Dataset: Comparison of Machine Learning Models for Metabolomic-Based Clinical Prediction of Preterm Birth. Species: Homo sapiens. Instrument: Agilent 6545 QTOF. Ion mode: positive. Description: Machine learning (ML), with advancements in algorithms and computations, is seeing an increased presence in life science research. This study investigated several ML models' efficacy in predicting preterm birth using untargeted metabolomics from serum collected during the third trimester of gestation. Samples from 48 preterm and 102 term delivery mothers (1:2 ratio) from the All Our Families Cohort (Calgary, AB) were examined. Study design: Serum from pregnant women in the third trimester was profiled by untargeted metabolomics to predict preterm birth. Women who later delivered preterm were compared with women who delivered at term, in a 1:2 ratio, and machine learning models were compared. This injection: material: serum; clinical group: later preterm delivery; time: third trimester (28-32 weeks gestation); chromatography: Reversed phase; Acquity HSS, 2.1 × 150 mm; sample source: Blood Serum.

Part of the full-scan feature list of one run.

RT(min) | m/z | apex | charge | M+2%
4.19 | 197.115 | 4.8e3 | 1 | -
4.19 | 811.456 | 3.2e3 | 1 | 11
4.19 | 180.065 | 8.0e2 | - | -
4.20 | 291.168 | 1.9e3 | - | -
4.20 | 345.179 | 1.6e3 | 1 | -
4.20 | 191.029 | 1.2e3 | - | -
4.20 | 275.137 | 8.1e2 | - | -
4.21 | 670.377 | 2.2e3 | 1 | -
4.21 | 116.550 | 9.2e2 | - | -
4.21 | 294.086 | 9.2e2 | - | -
4.21 | 136.562 | 7.1e2 | - | -
4.21 | 231.099 | 6.6e2 | - | -
4.22 | 364.222 | 1.3e3 | - | -
4.22 | 385.206 | 9.8e2 | - | -
4.22 | 117.091 | 9.4e2 | - | -
4.22 | 212.081 | 8.0e2 | - | -
4.22 | 423.156 | 7.4e2 | - | -
4.22 | 213.012 | 5.9e2 | - | -
4.22 | 222.149 | 8.2e2 | - | -
4.22 | 345.082 | 7.1e2 | - | -
4.23 | 148.562 | 1.6e3 | - | -
4.23 | 210.170 | 8.3e2 | - | -
4.23 | 199.133 | 7.3e2 | - | -
4.23 | 498.275 | 6.0e2 | - | -
4.23 | 59.049 | 5.9e2 | - | -
4.23 | 123.081 | 4.5e3 | 1 | -
4.23 | 269.136 | 4.2e3 | 1 | -
4.23 | 301.095 | 1.5e3 | - | -
4.23 | 285.130 | 9.2e2 | - | -
4.23 | 610.320 | 8.7e2 | 1 | -
4.23 | 654.372 | 7.3e2 | - | -
4.24 | 287.144 | 7.5e2 | - | -
4.24 | 497.272 | 2.1e3 | - | -
4.24 | 217.098 | 1.9e3 | 1 | -
4.24 | 727.436 | 9.4e2 | 1 | -
4.24 | 513.303 | 7.6e2 | 1 | -
4.24 | 714.402 | 5.9e2 | 1 | -
4.25 | 129.091 | 1.1e3 | - | -
4.25 | 166.086 | 9.0e2 | - | -
4.26 | 679.274 | 1.2e3 | - | -
